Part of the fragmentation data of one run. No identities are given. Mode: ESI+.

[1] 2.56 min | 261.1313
261.1316: 100
185.1113: 13
183.0985: 10
202.0401: 9
219.0981: 8
197.9703: 7
259.0934: 6
206.0150: 6
181.0891: 5
215.9847: 5
233.8664: 5
231.0388: 5
199.9282: 5
135.8321: 5

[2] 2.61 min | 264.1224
264.1227: 100
185.1137: 13
162.9735: 12
173.0946: 9
262.1023: 9
134.9475: 9
196.9260: 8
202.0384: 8
48.9147: 8
160.0299: 8
176.0473: 8
235.0530: 8
189.0859: 8
253.0610: 8

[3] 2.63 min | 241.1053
162.9728: 100
241.1051: 70
210.1119: 49
180.9833: 39
186.0009: 13
181.9897: 12
191.0501: 12
234.1005: 11
163.0318: 11
128.1064: 11
141.1028: 11
127.0764: 10
181.0192: 10
151.0710: 10

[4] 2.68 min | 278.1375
278.1357: 100
216.9767: 8
189.0379: 8
169.0915: 7
219.1011: 7
254.0499: 7
128.0633: 7
201.0554: 7
201.0972: 7
238.9640: 7
126.0110: 7
203.0241: 7
262.1379: 7
200.0606: 6

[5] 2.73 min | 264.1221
264.1205: 100
185.1132: 10
185.0784: 2
183.0988: 1
208.9616: 1
192.8800: 1
136.9918: 1
225.0556: 1
154.0624: 1
247.0789: 1
216.0775: 1
222.0416: 1
224.0923: 1
244.0727: 1

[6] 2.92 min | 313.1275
313.1266: 100
311.1327: 15
311.1074: 9
209.0797: 8
259.0699: 7
231.0728: 6
297.1280: 6
224.9930: 6
218.1536: 5
165.0966: 5
220.0267: 5
128.1021: 5
191.0669: 5
211.0962: 5

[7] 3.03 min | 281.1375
281.1338: 100
239.0871: 36
240.0971: 27
238.1001: 21
194.1128: 20
279.1912: 19
131.0872: 18
243.2402: 18
95.0872: 18
278.2058: 17
231.1051: 17
153.0637: 16
205.1556: 16
212.0827: 16

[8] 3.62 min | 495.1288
495.1240: 100
253.1357: 11
288.9161: 11
493.2380: 10
273.0818: 8
413.0996: 8
199.0598: 8
247.0979: 8
96.8653: 8
421.0324: 8
281.1413: 7
435.1336: 7
137.0059: 7
219.0511: 7

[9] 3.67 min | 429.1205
429.1167: 100
385.0945: 56
149.0223: 27
193.0485: 23
341.0699: 21
194.0484: 12
313.0700: 11
386.0960: 10
359.0762: 10
238.0755: 10
360.0792: 8
403.0994: 8
342.0754: 7
237.0710: 7

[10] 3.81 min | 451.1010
451.0996: 100
373.1642: 6
411.1700: 5
283.1613: 5
285.1034: 4
205.1113: 4
343.1282: 4
433.9114: 4
376.2266: 4
167.0643: 4
378.9411: 4
269.1325: 4
371.0798: 4
374.6804: 4

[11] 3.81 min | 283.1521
211.0940: 100
283.1524: 36
210.0850: 14
212.0963: 12
270.1096: 7
178.9857: 6
170.0924: 6
234.1230: 6
124.0546: 6
131.0468: 6
209.0315: 5
223.0917: 5
251.0275: 5
120.1394: 5

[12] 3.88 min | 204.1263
204.1262: 100
162.9721: 56
170.1031: 35
139.0683: 30
180.9852: 27
175.1090: 24
117.9182: 24
170.0712: 24
105.0702: 23
137.0294: 23
146.0821: 23
138.0282: 23
128.0613: 22
153.0001: 22

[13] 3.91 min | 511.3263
267.1555: 100
207.1345: 52
168.0757: 13
268.1599: 8
137.0574: 6
312.9903: 6
242.0289: 6
350.1052: 6
138.0423: 5
293.0981: 5
247.1234: 5
394.2383: 5
480.7717: 5
122.0664: 5

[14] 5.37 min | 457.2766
457.2780: 100
127.0213: 30
257.1119: 26
286.9317: 25
324.9004: 25
393.2213: 25
415.1514: 25
192.1004: 24
180.1355: 24
329.9632: 24
408.2509: 23
270.1712: 22
288.1566: 22
303.0038: 22

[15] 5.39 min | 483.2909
253.1409: 100
254.1391: 27
181.0821: 27
164.1210: 17
149.0974: 10
243.0495: 9
121.0598: 8
122.0712: 8
144.0837: 8
449.0101: 8
137.1302: 7
481.1620: 7
153.0571: 7
211.0942: 7

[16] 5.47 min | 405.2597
405.2596: 100
193.0510: 8
211.0915: 8
290.1091: 8
216.0937: 7
257.1917: 7
365.2010: 7
377.0465: 7
293.1234: 7
240.9260: 6
288.9240: 6
365.0603: 6
112.0531: 6
195.0302: 6

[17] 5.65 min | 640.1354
621.1558: 100
317.2056: 73
637.4225: 71
575.1887: 67
371.1595: 66
518.8173: 66
409.2885: 63
251.1384: 62
377.1757: 62
263.0874: 59
623.1393: 57
578.1386: 52
536.5485: 50
288.9169: 49

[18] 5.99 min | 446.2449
446.2434: 100
419.1860: 4
383.1519: 4
398.8233: 3
414.6512: 3
127.0343: 3
166.0779: 3
223.0903: 3
283.1108: 3
367.1873: 3
152.0564: 3
401.8733: 3
151.0398: 3
226.7852: 2

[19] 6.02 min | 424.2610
392.2335: 100
424.2588: 46
197.0730: 23
214.0992: 20
199.0674: 19
196.0884: 19
393.2362: 19
394.2311: 16
161.0941: 13
422.3276: 12
395.2322: 11
143.0849: 10
356.2617: 9
216.0937: 8

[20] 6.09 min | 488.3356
488.3337: 100
358.2006: 49
359.2036: 15
442.1917: 14
486.3121: 13
401.1653: 12
365.1387: 12
223.0755: 11
245.1384: 11
255.1593: 11
424.1825: 11
262.1436: 10
438.3036: 10
191.0953: 9

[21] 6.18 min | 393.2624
393.2605: 100
279.1204: 17
197.0744: 10
333.1997: 9
311.1937: 8
324.9039: 8
335.7413: 8
326.6695: 7
86.9523: 7
317.0164: 7
279.9451: 6
149.0262: 6
153.0960: 6
197.1023: 6

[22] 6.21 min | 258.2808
258.2793: 100
256.2647: 17
256.3021: 14
141.0890: 13
224.2013: 12
139.1128: 10
206.1068: 9
148.0198: 9
197.1192: 9
135.0126: 8
123.0754: 8
234.9241: 8
146.0677: 8
148.0368: 8

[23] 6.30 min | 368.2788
207.1591: 100
222.1454: 25
208.1629: 20
125.0224: 13
178.1186: 12
136.0726: 11
253.1040: 11
180.0974: 10
164.1056: 9
150.0892: 9
139.0339: 8
53.9879: 8
138.0593: 8
192.1372: 8

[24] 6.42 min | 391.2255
391.2238: 100
289.1436: 13
299.0558: 10
163.0297: 10
223.1643: 10
278.1135: 10
295.1574: 9
353.2845: 9
338.3094: 9
248.0970: 9
352.1782: 9
137.0596: 8
180.9849: 8
291.1150: 8

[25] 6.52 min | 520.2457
520.2448: 100
358.2009: 15
518.3422: 9
440.3160: 8
288.9223: 7
472.3400: 5
517.2175: 5
517.3735: 5
509.5060: 5
438.3001: 5
329.3218: 4
437.2820: 4
263.1410: 4
470.3275: 4

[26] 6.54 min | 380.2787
320.2557: 100
321.2586: 18
221.1741: 17
306.2383: 8
322.2590: 7
380.2766: 7
280.1884: 5
236.1643: 5
150.0864: 4
222.1796: 4
282.2050: 3
378.2990: 3
137.0765: 2
110.0163: 2

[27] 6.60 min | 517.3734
517.3699: 100
304.1541: 24
288.1183: 21
472.3292: 21
199.0985: 16
151.0789: 11
339.1375: 10
250.0916: 10
359.1993: 10
437.2919: 10
369.9761: 9
399.6502: 9
345.8253: 9
358.1974: 9

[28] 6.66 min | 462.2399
462.2378: 100
460.2602: 9
458.3329: 7
432.3016: 7
236.1121: 5
110.0124: 5
364.1656: 5
383.2993: 5
431.3238: 5
339.2621: 5
339.6800: 5
449.2107: 5
181.1189: 5
375.2423: 5

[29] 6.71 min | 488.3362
488.3338: 100
358.1978: 43
148.0761: 20
245.1375: 19
359.2022: 16
486.3063: 11
191.0912: 10
134.0578: 7
440.3084: 7
385.0972: 6
246.1467: 6
360.1989: 6
171.0458: 6
330.2037: 6

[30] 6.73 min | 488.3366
488.3343: 100
358.1991: 48
191.0896: 15
359.2000: 10
245.1370: 6
346.2032: 6
470.3212: 4
318.1694: 4
486.3023: 4
440.3117: 4
456.3103: 3
262.1360: 3
223.0818: 3
244.1241: 3

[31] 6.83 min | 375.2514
375.2507: 100
245.0938: 12
293.1999: 10
156.1419: 9
299.2586: 8
232.0351: 7
297.0046: 7
273.1806: 7
239.8847: 7
358.2801: 7
150.0920: 7
204.1087: 7
235.1282: 7
247.1449: 7

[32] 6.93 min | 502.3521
502.3485: 100
288.1577: 13
318.1622: 12
234.1115: 11
329.1632: 11
419.3280: 11
392.1137: 10
167.0768: 10
300.1513: 10
106.9655: 9
333.1248: 9
391.1111: 9
147.0409: 9
153.0517: 9

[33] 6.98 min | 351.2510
351.2509: 100
181.0826: 38
195.1353: 15
139.0733: 12
349.1852: 6
140.0824: 6
250.1200: 5
84.9598: 5
193.0917: 5
311.2003: 5
237.2174: 5
266.9904: 5
196.1371: 5
141.0608: 5

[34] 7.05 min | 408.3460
408.3457: 100
216.9246: 14
406.3420: 12
406.2666: 11
405.2148: 11
283.9621: 10
167.0308: 9
219.1048: 9
272.0840: 8
119.0078: 8
275.0957: 8
349.1977: 8
251.1725: 8
341.2300: 8

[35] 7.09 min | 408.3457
408.3443: 100
406.3235: 4
406.2199: 3
241.1662: 3
142.9366: 2
195.0657: 2
361.9176: 2
406.7271: 2
329.1782: 2
334.6562: 2
376.2072: 2
254.9363: 2
281.8300: 2
325.2832: 2

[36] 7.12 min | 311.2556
311.2564: 100
309.1318: 19
107.0851: 9
248.8567: 9
149.0606: 9
195.1770: 9
225.1060: 9
238.7280: 9
244.2821: 8
262.1034: 8
157.0838: 8
192.1418: 8
277.1526: 8
291.2380: 8

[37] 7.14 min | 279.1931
279.1929: 100
277.2100: 14
277.1742: 7
277.1348: 6
124.8857: 6
135.0473: 5
230.1389: 5
260.2603: 5
245.2286: 5
135.0820: 5
146.0672: 5
162.1494: 4
177.0897: 4
253.2106: 4

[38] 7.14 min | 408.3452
408.3444: 100
339.2237: 7
371.1522: 6
235.0981: 6
155.8241: 6
279.1931: 6
406.2667: 6
334.0483: 6
378.1702: 6
364.9105: 5
255.0601: 5
252.1544: 5
366.1641: 5
406.3287: 5

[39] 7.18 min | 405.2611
405.2621: 100
185.0806: 97
259.1613: 91
157.0124: 76
213.0565: 67
285.1840: 52
139.0004: 50
204.9631: 44
279.1963: 43
110.0939: 39
198.0397: 38
217.0359: 38
347.0442: 38
321.2117: 38

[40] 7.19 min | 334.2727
334.2723: 100
258.2751: 7
111.0103: 7
125.0637: 6
109.0959: 6
327.1592: 6
181.0815: 6
306.2218: 6
127.1128: 5
209.1838: 5
184.2039: 5
328.9361: 5
149.0580: 5
157.1460: 5

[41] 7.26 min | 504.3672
504.3651: 100
502.3498: 14
472.3406: 12
278.1382: 7
473.3412: 6
304.1522: 5
288.1546: 4
245.1254: 4
234.1129: 4
463.1884: 3
475.8365: 3
181.0868: 3
219.1222: 3
223.0784: 3

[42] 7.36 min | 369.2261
181.0835: 100
155.0687: 13
211.1268: 13
137.0566: 12
235.2058: 12
182.0879: 11
255.1225: 10
217.1931: 9
164.1181: 8
218.1965: 8
307.2227: 7
193.1183: 7
253.1412: 6
167.1440: 6

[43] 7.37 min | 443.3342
443.3323: 100
441.2907: 22
307.2239: 18
170.0534: 13
350.2621: 12
369.1961: 12
417.2408: 12
180.1083: 12
166.1344: 11
267.1208: 11
272.0905: 11
407.3294: 11
215.0850: 11
139.0661: 10

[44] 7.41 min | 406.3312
406.3272: 100
307.2238: 21
158.9947: 8
403.2302: 8
247.1631: 7
374.1789: 7
135.1166: 7
217.0326: 7
323.2238: 7
359.2340: 7
307.1491: 7
227.2376: 7
251.1656: 7
300.2063: 7

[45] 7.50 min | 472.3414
472.3394: 100
274.1404: 24
470.3246: 16
275.1456: 4
288.1570: 3
191.0932: 2
357.1447: 2
372.2346: 2
236.1431: 2
127.0232: 2
148.0758: 2
285.2379: 2
423.1803: 2
195.1019: 1

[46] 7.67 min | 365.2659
365.2659: 100
213.0534: 10
327.2354: 7
363.2501: 6
348.2950: 4
329.9010: 4
181.0832: 3
207.1572: 3
188.0785: 3
179.1379: 3
321.1375: 3
122.0732: 3
177.0847: 3
349.2724: 3

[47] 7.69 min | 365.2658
365.2651: 100
348.2922: 7
213.0494: 5
155.0676: 5
153.0275: 5
245.2380: 5
363.2622: 5
164.1195: 5
327.2437: 5
177.1562: 4
226.9520: 4
253.0781: 4
337.8605: 4
128.1066: 4

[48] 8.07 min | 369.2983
369.2974: 100
327.2296: 11
183.0984: 7
181.0832: 6
328.2303: 4
257.1313: 3
345.2411: 3
215.0898: 2
155.0659: 2
165.0895: 2
213.0543: 2
243.1208: 2
323.1441: 2
207.0624: 1

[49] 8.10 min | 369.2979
369.2975: 100
183.0998: 24
327.2267: 16
181.0814: 15
215.0880: 6
210.0992: 5
153.0518: 5
184.0991: 4
155.0679: 4
253.1042: 3
328.2296: 3
143.0911: 3
182.0816: 3
201.1207: 3

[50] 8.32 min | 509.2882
509.2857: 100
371.1606: 10
243.9465: 9
265.1051: 8
353.2362: 7
507.2896: 7
121.0661: 7
199.1000: 7
237.1688: 7
465.3047: 7
263.1904: 7
405.2200: 7
475.2820: 7
409.2116: 6

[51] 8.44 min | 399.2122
399.2101: 100
365.2599: 9
183.0420: 7
109.0544: 6
197.0561: 5
156.1353: 5
355.2468: 5
366.2641: 5
221.8971: 4
230.8973: 4
102.0911: 4
141.1885: 4
281.2289: 4
373.2639: 4

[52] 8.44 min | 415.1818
335.2557: 100
336.2549: 24
415.1834: 16
339.2886: 15
413.2785: 14
413.3333: 9
252.2268: 8
199.2344: 7
109.0316: 7
140.0228: 7
167.0693: 7
259.1732: 7
296.1739: 7
225.0833: 6

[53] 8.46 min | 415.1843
335.2537: 100
336.2534: 30
336.2829: 16
415.1848: 15
413.3138: 14
389.1888: 12
335.1909: 11
259.1311: 10
297.1284: 9
300.9205: 9
382.2751: 9
291.2339: 9
349.2044: 8
299.2225: 8

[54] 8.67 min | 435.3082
435.3101: 100
301.2173: 15
126.0922: 6
128.1068: 6
204.1127: 5
415.1981: 5
239.0854: 5
371.1702: 5
417.0793: 5
433.2329: 5
334.3150: 5
388.7119: 5
315.2134: 5
242.1134: 5

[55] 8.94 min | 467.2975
197.0795: 100
253.1381: 98
138.0682: 79
441.8817: 71
199.0925: 68
251.1199: 63
239.1156: 63
181.0853: 55
206.1272: 47
280.1655: 46
431.8330: 46
370.3288: 45
193.1228: 44
266.1622: 43

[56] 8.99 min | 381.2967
381.2964: 100
109.1024: 12
183.0970: 8
269.1366: 8
367.6642: 6
377.9343: 6
378.3058: 6
272.1495: 6
227.0876: 5
210.1145: 5
165.0843: 5
223.1342: 5
379.3322: 5
193.1277: 5

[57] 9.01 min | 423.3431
423.3424: 100
393.2482: 19
137.0578: 18
220.9425: 17
353.2998: 14
218.9166: 11
288.9176: 11
251.1217: 11
247.1414: 11
180.0898: 11
291.9587: 11
385.1922: 10
394.8599: 10
310.2511: 10

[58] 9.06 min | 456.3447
456.3454: 100
184.8938: 8
185.1151: 8
197.0721: 8
178.1324: 7
426.3678: 7
241.1204: 7
251.0910: 7
181.0847: 6
227.0526: 6
138.0627: 6
139.0781: 6
221.1483: 6
434.8039: 6

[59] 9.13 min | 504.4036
504.4016: 100
422.3265: 17
183.0964: 13
184.8944: 10
390.2205: 10
150.0907: 10
501.3387: 9
222.1205: 9
200.0958: 9
199.1015: 9
369.2053: 9
139.0385: 8
241.0745: 8
269.0899: 8

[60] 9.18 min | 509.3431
283.1133: 100
284.1243: 21
509.3359: 20
379.2418: 17
395.2385: 12
152.0200: 12
468.9609: 11
349.2244: 9
169.0484: 9
470.8029: 9
76.0293: 8
226.9566: 8
66.9317: 7
184.0639: 7

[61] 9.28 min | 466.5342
466.5338: 100
183.0992: 20
181.0854: 18
164.1146: 13
355.2045: 11
390.3343: 10
137.0555: 10
254.1399: 9
193.0977: 9
213.0763: 9
376.3199: 9
401.8026: 9
422.2931: 9
193.1175: 8

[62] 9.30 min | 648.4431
648.4456: 100
565.1541: 7
66.0410: 6
531.1974: 6
226.9517: 6
233.1019: 6
462.8710: 6
243.1242: 6
646.4789: 6
127.0349: 5
446.8290: 5
337.0974: 5
393.2532: 5
412.6820: 5

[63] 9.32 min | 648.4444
648.4476: 100
226.9465: 11
626.4432: 9
255.0803: 9
537.3287: 9
204.1044: 8
263.1234: 8
307.9428: 8
410.2882: 8
362.9255: 7
442.1469: 7
614.3442: 7
345.2080: 7
118.0485: 7

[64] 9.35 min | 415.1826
335.2551: 100
313.2749: 34
415.1779: 25
336.2568: 23
307.2199: 20
153.0818: 12
413.2820: 11
308.2237: 10
169.0897: 9
165.1205: 9
269.1708: 9
127.1086: 9
271.2284: 8
218.2076: 8

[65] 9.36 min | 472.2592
390.3336: 100
376.3191: 42
391.3388: 41
377.3213: 15
472.2551: 10
470.2645: 10
470.3667: 9
183.0966: 8
451.1627: 8
142.0200: 7
450.9556: 7
181.0785: 7
177.1616: 7
327.1996: 7

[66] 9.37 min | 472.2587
390.3341: 100
376.3176: 45
391.3372: 34
472.2585: 19
470.2604: 19
377.3182: 12
368.3533: 7
251.0861: 5
369.3538: 5
253.1401: 5
392.3370: 4
181.0797: 4
378.3180: 3
470.3520: 3

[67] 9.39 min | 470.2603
390.3336: 100
376.3185: 40
391.3359: 34
470.2583: 18
377.3214: 10
467.5363: 6
183.0995: 5
392.3486: 5
181.0812: 4
358.3048: 3
378.3234: 3
468.5465: 3
197.0754: 2
368.3497: 2

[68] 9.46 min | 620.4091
620.4092: 100
617.4709: 9
392.1583: 9
609.9224: 8
618.4249: 8
404.1639: 8
417.2542: 7
345.1498: 6
617.8804: 6
235.1143: 6
337.1884: 6
415.1837: 6
420.8880: 6
257.1055: 6

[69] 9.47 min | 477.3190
251.0896: 100
252.0917: 22
475.3242: 9
363.2127: 7
251.0345: 7
203.1104: 6
474.3203: 6
235.1326: 6
364.2128: 6
233.1928: 6
62.9597: 6
158.9603: 6
228.2508: 6
347.2243: 6

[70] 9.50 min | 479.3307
251.0888: 100
252.0946: 14
309.1664: 9
477.3186: 9
220.1439: 8
253.1050: 7
435.0831: 7
273.1136: 7
440.1785: 7
413.2970: 7
279.1251: 6
154.0613: 6
362.9346: 6
156.1281: 6

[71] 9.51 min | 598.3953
598.3961: 100
595.9207: 14
596.4208: 13
362.9326: 10
413.2073: 9
596.5958: 8
288.9221: 6
596.3539: 6
225.0661: 6
464.3801: 6
285.2722: 6
197.0642: 6
154.0511: 6
239.0885: 6

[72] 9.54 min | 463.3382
463.3405: 100
242.2094: 7
450.2556: 5
299.2764: 4
262.1705: 4
368.1851: 4
255.0932: 4
380.2414: 4
153.0305: 4
249.1183: 4
377.8471: 4
298.2774: 4
181.0851: 4
201.0343: 4

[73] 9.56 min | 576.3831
576.3861: 100
226.9506: 12
442.8635: 12
574.3990: 11
573.3898: 10
221.1402: 9
288.9304: 8
166.0917: 6
432.2448: 6
193.1151: 6
164.1203: 6
472.2954: 6
540.3506: 6
387.2197: 5

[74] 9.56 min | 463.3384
463.3394: 100
298.2682: 12
187.1499: 8
350.3050: 8
80.0159: 7
214.1786: 7
299.2750: 7
128.9465: 6
205.1153: 6
227.2003: 6
264.1998: 5
240.2259: 5
197.0787: 5
226.9515: 5

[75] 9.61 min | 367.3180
367.3195: 100
177.0083: 10
259.1645: 9
239.0701: 8
154.1228: 7
365.2568: 7
365.1438: 7
186.1570: 7
204.9865: 7
219.1364: 7
304.7660: 7
167.0673: 6
310.3498: 6
333.2862: 6

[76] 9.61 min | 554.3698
554.3707: 100
209.1184: 10
552.3758: 10
137.0184: 8
280.8929: 8
417.7381: 8
543.3640: 8
552.4152: 8
460.8349: 7
489.3859: 7
107.0854: 7
137.0696: 7
551.3058: 7
544.3856: 7

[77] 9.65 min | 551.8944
251.0945: 100
467.9926: 88
240.1144: 82
155.1052: 78
523.2740: 78
237.0622: 75
544.3723: 75
167.1034: 73
415.8939: 73
226.9510: 70
297.1815: 70
381.8688: 70
261.1547: 69
254.0865: 67

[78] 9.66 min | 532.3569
532.3586: 100
529.8817: 14
529.3665: 13
226.9477: 10
249.1590: 9
373.2155: 9
206.1107: 9
138.0687: 9
276.2002: 9
530.3788: 9
395.2287: 8
181.0823: 8
259.1358: 8
373.2462: 8

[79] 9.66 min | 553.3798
553.3802: 100
439.7190: 10
285.8172: 9
128.9552: 9
226.9630: 9
255.2837: 8
249.1779: 7
373.2001: 7
551.3599: 7
99.0779: 7
163.0688: 7
550.6396: 7
165.1132: 6
276.2366: 6

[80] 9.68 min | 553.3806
553.3806: 100
484.3762: 15
551.3510: 13
327.2039: 12
124.0781: 10
341.1798: 10
543.3885: 10
266.1696: 10
374.2312: 10
99.0780: 9
260.1267: 9
401.4045: 9
270.1093: 9
289.1407: 8

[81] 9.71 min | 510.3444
510.3450: 100
508.5822: 51
306.9003: 14
158.9677: 10
500.3665: 10
179.1191: 9
105.0705: 9
358.1689: 9
297.1776: 9
499.3312: 8
141.0517: 8
234.0747: 8
508.3674: 8
181.0713: 8

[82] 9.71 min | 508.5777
506.4163: 100
508.5787: 67
262.1719: 56
306.8940: 51
336.2570: 42
166.0860: 38
266.1562: 38
373.2187: 37
206.1535: 32
240.2652: 32
258.2936: 31
199.1226: 31
301.1996: 30
474.2982: 29

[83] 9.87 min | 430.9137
226.9519: 100
158.9626: 16
130.0557: 14
56.0724: 12
183.1003: 11
294.9425: 10
309.2708: 10
277.2195: 10
318.8776: 9
350.2630: 9
146.9788: 8
321.8228: 8
428.2389: 8
192.0540: 8

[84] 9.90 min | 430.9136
226.9514: 100
158.9645: 15
429.3212: 13
428.3024: 12
349.2663: 8
183.0934: 8
294.9589: 8
292.7825: 7
415.0659: 7
429.3587: 7
188.1033: 7
226.9897: 7
195.1385: 7
227.9530: 7

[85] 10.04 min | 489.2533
489.2534: 100
409.3316: 25
226.9480: 21
473.3282: 16
487.3789: 11
216.9257: 10
183.1055: 10
331.1172: 10
159.0835: 10
277.1764: 10
444.8116: 10
250.1771: 9
304.2450: 9
271.1598: 9

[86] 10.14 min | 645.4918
645.4937: 100
226.9566: 27
295.1843: 11
264.1244: 10
257.0796: 10
508.1660: 10
643.4169: 10
158.9633: 9
253.1099: 9
199.0860: 9
268.9587: 9
249.1114: 9
349.1016: 9
306.8884: 9

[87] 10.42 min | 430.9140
226.9529: 100
158.9631: 16
429.3189: 12
428.3025: 8
429.2846: 7
228.9531: 6
429.2480: 6
428.2290: 5
176.9716: 4
294.9837: 4
174.1346: 3
311.2989: 3
317.0790: 3
349.1996: 3

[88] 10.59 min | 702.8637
430.9142: 100
226.9505: 58
158.9628: 33
362.9254: 30
498.9021: 24
566.8890: 21
431.9194: 15
634.8695: 11
227.9512: 10
200.9510: 9
702.8705: 9
302.8581: 8
194.7912: 8
519.2118: 8

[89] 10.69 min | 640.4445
640.4432: 100
637.9627: 7
226.9506: 5
638.6690: 4
430.9077: 4
272.1950: 3
638.3859: 3
638.4533: 3
150.0559: 3
632.2415: 3
298.9669: 3
596.8886: 3
359.2691: 3
300.1965: 3

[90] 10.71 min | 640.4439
640.4427: 100
226.9466: 8
637.9629: 5
638.6074: 5
371.1607: 4
629.4573: 4
301.2141: 3
597.3898: 3
404.9193: 3
185.1343: 3
437.9458: 3
516.9142: 3
633.1172: 3
638.6829: 3

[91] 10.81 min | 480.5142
480.5177: 100
183.0959: 26
228.2303: 14
181.0862: 13
267.1532: 13
327.1774: 12
164.1170: 12
256.2637: 11
477.3369: 11
99.0811: 10
435.1052: 10
181.1152: 9
205.1175: 9
167.0672: 8

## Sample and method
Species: Cyanobacteria
Mass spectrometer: maXis
Preparation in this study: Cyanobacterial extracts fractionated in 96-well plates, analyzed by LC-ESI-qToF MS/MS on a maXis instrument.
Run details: method: LC-ESI-qToF MS/MS, maXis
Title: Cyanobacteria
